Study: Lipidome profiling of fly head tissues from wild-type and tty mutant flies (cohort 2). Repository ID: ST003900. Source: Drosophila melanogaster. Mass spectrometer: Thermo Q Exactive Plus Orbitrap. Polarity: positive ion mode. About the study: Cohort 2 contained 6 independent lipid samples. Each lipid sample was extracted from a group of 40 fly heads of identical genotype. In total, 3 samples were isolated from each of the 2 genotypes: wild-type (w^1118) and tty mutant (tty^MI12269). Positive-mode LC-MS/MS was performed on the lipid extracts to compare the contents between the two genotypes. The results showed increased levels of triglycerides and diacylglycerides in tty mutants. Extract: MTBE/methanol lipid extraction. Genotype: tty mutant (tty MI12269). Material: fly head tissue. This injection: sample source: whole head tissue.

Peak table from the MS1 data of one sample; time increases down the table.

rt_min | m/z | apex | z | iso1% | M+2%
15.50 | 840.519 | 4.0e5 | - | - | -
15.50 | 815.694 | 3.6e5 | 1 | 20 | -
15.50 | 866.555 | 2.4e5 | 1 | 26 | -
15.50 | 800.674 | 1.7e5 | - | - | -
15.50 | 494.428 | 1.6e5 | - | - | -
15.50 | 811.746 | 1.5e5 | - | - | -
15.50 | 859.756 | 1.3e5 | - | - | -
15.50 | 783.637 | 1.1e5 | - | - | -
15.52 | 778.681 | 6.7e5 | 1 | 33 | -
15.52 | 520.436 | 2.7e5 | - | - | -
15.52 | 924.479 | 1.7e5 | - | - | -
15.53 | 781.630 | 7.7e5 | 1 | 56 | -
15.53 | 846.753 | 6.2e5 | - | - | -
15.53 | 825.618 | 3.7e5 | - | - | -
15.53 | 431.262 | 2.6e5 | - | - | -
15.53 | 798.744 | 2.5e5 | - | - | -
15.53 | 689.557 | 1.7e5 | - | - | -
15.53 | 908.602 | 1.3e5 | - | - | -
15.55 | 814.690 | 6.5e5 | - | - | -
15.55 | 847.756 | 3.7e5 | - | - | -
15.55 | 493.424 | 3.2e5 | - | - | -
15.55 | 828.592 | 1.4e5 | - | - | -
15.55 | 774.555 | 1.1e5 | - | - | -
15.55 | 729.670 | 1.0e5 | - | - | -
15.56 | 772.638 | 2.1e5 | - | - | -
15.56 | 377.320 | 1.4e5 | - | - | -
15.56 | 854.849 | 1.1e5 | - | - | -
15.58 | 841.689 | 2.4e5 | 1 | 35 | -
15.58 | 695.166 | 1.2e5 | - | - | -
15.59 | 803.694 | 8.4e5 | - | - | -
15.59 | 785.604 | 7.6e5 | 1 | 42 | 15
15.59 | 896.748 | 5.8e5 | - | - | -
15.59 | 731.615 | 4.2e5 | 1 | 44 | -
15.59 | 728.666 | 4.1e5 | - | - | -
15.59 | 851.633 | 3.9e5 | 1 | 49 | -
15.59 | 366.263 | 3.1e5 | - | - | -
15.59 | 519.440 | 1.4e5 | 1 | 31 | -
15.59 | 536.957 | 1.1e5 | - | - | -
15.59 | 854.608 | 1.1e5 | - | - | -
15.60 | 805.705 | 1.6e5 | - | - | -
15.60 | 564.988 | 1.4e5 | - | - | -
15.60 | 794.685 | 1.2e5 | - | - | -
15.61 | 828.649 | 4.3e5 | 1 | 53 | -
15.61 | 768.687 | 1.9e5 | - | - | -
15.61 | 875.592 | 1.6e5 | - | - | -
15.61 | 840.706 | 1.5e5 | - | - | -
15.61 | 851.777 | 1.3e5 | - | - | -
15.62 | 815.664 | 6.0e5 | 1 | 18 | -
15.62 | 840.685 | 3.4e5 | - | - | -
15.62 | 877.649 | 1.9e5 | - | - | -
15.62 | 853.846 | 1.7e5 | - | - | -
15.65 | 883.735 | 8.6e5 | 1 | 37 | -
15.65 | 793.700 | 6.2e5 | - | - | -
15.65 | 897.751 | 4.2e5 | 1 | 35 | -
15.65 | 807.647 | 2.4e5 | - | - | -
15.65 | 833.583 | 1.6e5 | - | - | -
15.65 | 798.656 | 1.6e5 | - | - | -
15.66 | 811.620 | 3.7e5 | - | - | -
15.66 | 872.768 | 1.9e5 | 1 | 63 | -
15.66 | 482.405 | 1.3e5 | - | - | -
15.66 | 878.652 | 1.2e5 | - | - | -
15.67 | 821.661 | 9.1e5 | 1 | 64 | 16
15.68 | 886.784 | 4.2e5 | 1 | 66 | -
15.68 | 785.652 | 2.2e5 | - | - | -
15.68 | 808.650 | 1.4e5 | - | - | -
15.68 | 829.709 | 1.3e5 | - | - | -
15.68 | 672.628 | 1.0e5 | - | - | -
15.69 | 827.634 | 1.0e5 | - | - | -
15.71 | 761.605 | 1.5e5 | - | - | -
15.71 | 799.620 | 1.4e5 | - | - | -
15.72 | 787.620 | 6.3e5 | 1 | 49 | 13
15.72 | 853.649 | 4.9e5 | 1 | 61 | -
15.72 | 495.440 | 3.4e5 | - | - | -
15.72 | 900.799 | 2.6e5 | 1 | 63 | -
15.72 | 828.706 | 2.5e5 | - | - | -
15.72 | 796.730 | 2.0e5 | - | - | -
15.72 | 847.676 | 1.8e5 | 1 | 54 | -
15.72 | 642.478 | 1.5e5 | - | - | -
15.72 | 459.423 | 1.5e5 | - | - | -
15.72 | 749.664 | 1.4e5 | - | - | -
15.72 | 856.624 | 1.2e5 | 1 | 70 | -
15.73 | 770.703 | 4.8e5 | - | - | -
15.73 | 563.915 | 1.5e5 | - | - | -
15.73 | 501.408 | 1.1e5 | - | - | -
15.73 | 866.652 | 1.0e5 | - | - | -
15.73 | 796.700 | 1.1e5 | - | - | -
15.75 | 809.662 | 5.5e5 | 1 | 54 | 23
15.75 | 871.510 | 4.5e5 | 1 | 20 | -
15.75 | 496.443 | 1.4e5 | - | - | -
15.75 | 332.330 | 1.2e5 | - | - | -
15.76 | 869.739 | 2.5e5 | - | - | -
15.76 | 486.355 | 2.3e5 | - | - | -
15.76 | 380.279 | 1.8e5 | - | - | -
15.76 | 484.253 | 1.2e5 | - | - | -
15.76 | 855.655 | 1.1e5 | - | - | -
15.76 | 570.457 | 1.1e5 | - | - | -
15.76 | 324.274 | 1.0e5 | - | - | -
15.77 | 774.655 | 2.8e5 | - | - | -
15.79 | 814.639 | 4.5e5 | 1 | 22 | -
15.79 | 868.738 | 4.0e5 | - | - | -
